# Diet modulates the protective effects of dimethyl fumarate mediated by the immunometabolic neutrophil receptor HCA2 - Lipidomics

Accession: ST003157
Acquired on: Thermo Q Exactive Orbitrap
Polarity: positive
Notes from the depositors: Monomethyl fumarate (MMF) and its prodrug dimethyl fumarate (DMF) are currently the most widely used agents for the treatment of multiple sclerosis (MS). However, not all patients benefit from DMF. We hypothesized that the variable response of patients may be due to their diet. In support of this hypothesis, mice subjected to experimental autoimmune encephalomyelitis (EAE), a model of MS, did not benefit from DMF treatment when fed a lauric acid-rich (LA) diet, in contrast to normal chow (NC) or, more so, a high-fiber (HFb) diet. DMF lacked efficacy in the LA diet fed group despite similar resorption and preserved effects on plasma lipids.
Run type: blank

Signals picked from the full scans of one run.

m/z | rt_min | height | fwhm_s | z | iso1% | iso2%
507.139 | 18.38 | 9.4e3 | 6 | - | - | -
537.489 | 18.38 | 8.7e3 | 25 | - | - | -
1036.764 | 18.40 | 1.1e4 | 25 | - | - | -
796.707 | 18.40 | 1.1e4 | 15 | - | - | -
826.858 | 18.40 | 1.0e4 | 15 | - | - | -
801.662 | 18.42 | 1.9e4 | 19 | - | - | -
675.650 | 18.42 | 1.6e4 | 7 | - | - | -
908.864 | 18.42 | 1.6e4 | 102 | - | - | -
652.660 | 18.42 | 1.5e4 | 6 | - | - | -
556.945 | 18.42 | 1.3e4 | 124 | - | - | -
938.751 | 18.42 | 1.2e4 | 111 | - | - | -
933.798 | 18.45 | 1.3e4 | 26 | - | - | -
581.909 | 18.45 | 1.1e4 | 23 | - | - | -
687.667 | 18.45 | 9.1e3 | 18 | - | - | -
431.919 | 18.47 | 1.0e4 | 124 | - | - | -
605.513 | 18.47 | 1.0e4 | 13 | - | - | -
833.651 | 18.49 | 1.8e4 | 38 | - | - | -
924.774 | 18.49 | 9.8e3 | 19 | - | - | -
949.705 | 18.52 | 1.2e4 | 19 | - | - | -
966.828 | 18.52 | 1.0e4 | 23 | - | - | -
755.619 | 18.54 | 2.6e4 | 25 | 1 | 53 | -
718.671 | 18.54 | 2.4e4 | 17 | 1 | 58 | -
828.696 | 18.54 | 2.1e4 | 47 | - | - | -
507.460 | 18.54 | 1.8e4 | 68 | - | - | -
748.683 | 18.54 | 1.4e4 | 7 | - | - | -
847.504 | 18.54 | 9.4e3 | 15 | - | - | -
696.689 | 18.56 | 1.6e4 | 14 | - | - | -
684.808 | 18.56 | 1.1e4 | 15 | - | - | -
584.476 | 18.56 | 1.0e4 | 21 | - | - | -
716.656 | 18.59 | 1.1e4 | 7 | - | - | -
499.907 | 18.59 | 8.7e3 | 8 | - | - | -
751.667 | 18.59 | 8.0e3 | 7 | - | - | -
867.710 | 18.61 | 1.6e4 | 42 | - | - | -
982.787 | 18.61 | 1.1e4 | 7 | - | - | -
1886.521 | 18.63 | 5.1e4 | 10 | 1 | 185 | -
953.279 | 18.63 | 2.6e4 | 7 | 2 | 79 | -
574.890 | 18.63 | 8.6e3 | 7 | - | - | -
705.596 | 18.68 | 1.6e4 | 7 | - | - | -
782.637 | 18.68 | 1.2e4 | 6 | - | - | -
785.874 | 18.68 | 1.1e4 | 22 | - | - | -
829.694 | 18.73 | 2.4e4 | 82 | - | - | -
1515.448 | 18.73 | 2.1e4 | 10 | 1 | 113 | 108
590.541 | 18.73 | 2.1e4 | 191 | - | - | -
776.679 | 18.73 | 1.7e4 | 21 | - | - | -
1351.377 | 18.73 | 1.3e4 | 9 | - | - | -
372.102 | 18.73 | 1.2e4 | 31 | - | - | -
948.877 | 18.73 | 1.2e4 | 27 | - | - | -
888.771 | 18.73 | 1.1e4 | 11 | - | - | -
802.812 | 18.73 | 1.1e4 | 28 | - | - | -
603.573 | 18.75 | 2.3e4 | 132 | - | - | -
781.634 | 18.75 | 2.2e4 | 24 | - | - | -
1319.379 | 18.75 | 1.7e4 | 7 | 1 | 124 | -
583.507 | 18.75 | 1.7e4 | 88 | - | - | -
519.880 | 18.75 | 1.6e4 | 50 | - | - | -
1514.448 | 18.75 | 1.2e4 | 7 | - | - | -
690.682 | 18.75 | 1.0e4 | 32 | - | - | -
1036.764 | 18.77 | 1.6e4 | 11 | - | - | -
1141.802 | 18.77 | 1.5e4 | 18 | - | - | -
815.070 | 18.77 | 1.2e4 | 19 | - | - | -
1019.842 | 18.77 | 1.1e4 | 24 | - | - | -
687.667 | 18.80 | 1.3e4 | 15 | - | - | -
949.706 | 18.80 | 1.2e4 | 8 | - | - | -
625.554 | 18.80 | 1.1e4 | 38 | - | - | -
882.864 | 18.80 | 1.1e4 | 15 | - | - | -
951.044 | 18.80 | 1.1e4 | 20 | - | - | -
510.892 | 18.80 | 9.7e3 | 8 | - | - | -
712.647 | 18.82 | 5.3e4 | 18 | 1 | 55 | -
977.730 | 18.82 | 2.2e4 | 33 | - | - | -
918.818 | 18.82 | 2.1e4 | 79 | 1 | 55 | -
478.845 | 18.82 | 1.6e4 | 137 | - | - | -
919.738 | 18.82 | 1.5e4 | 28 | - | - | -
836.737 | 18.82 | 1.4e4 | 24 | - | - | -
649.897 | 18.82 | 1.0e4 | 11 | - | - | -
675.592 | 18.84 | 3.8e4 | 15 | 1 | 43 | -
841.693 | 18.84 | 3.4e4 | 42 | - | - | -
476.134 | 18.84 | 1.3e4 | 138 | - | - | -
628.197 | 18.84 | 1.1e4 | 32 | - | - | -
684.808 | 18.87 | 1.3e4 | 14 | - | - | -
552.488 | 18.87 | 9.8e3 | 14 | - | - | -
1960.541 | 18.89 | 4.4e4 | 8 | 1 | 177 | -
989.289 | 18.89 | 1.7e4 | 5 | 2 | 181 | -
897.755 | 18.91 | 2.0e4 | 44 | - | - | -
688.664 | 18.91 | 1.7e4 | 11 | - | - | -
914.752 | 18.91 | 1.2e4 | 10 | - | - | -
415.129 | 18.91 | 1.0e4 | 10 | - | - | -
912.818 | 18.96 | 2.3e4 | 65 | 1 | 62 | -
732.688 | 18.96 | 1.7e4 | 14 | - | - | -
718.672 | 18.96 | 1.2e4 | 10 | - | - | -
474.404 | 18.96 | 1.2e4 | 39 | - | - | -
730.698 | 18.96 | 1.1e4 | 15 | - | - | -
710.705 | 18.96 | 1.1e4 | 10 | - | - | -
567.893 | 18.98 | 1.1e4 | 12 | - | - | -
870.860 | 18.98 | 1.1e4 | 10 | - | - | -
581.909 | 18.98 | 1.1e4 | 12 | - | - | -
936.738 | 18.98 | 9.9e3 | 7 | - | - | -
762.698 | 19.00 | 2.6e4 | 12 | 1 | 57 | -
704.898 | 19.00 | 1.6e4 | 97 | - | - | -
493.427 | 19.00 | 1.3e4 | 11 | - | - | -
563.522 | 19.03 | 2.6e4 | 72 | - | - | -
972.776 | 19.03 | 2.2e4 | 37 | - | - | -
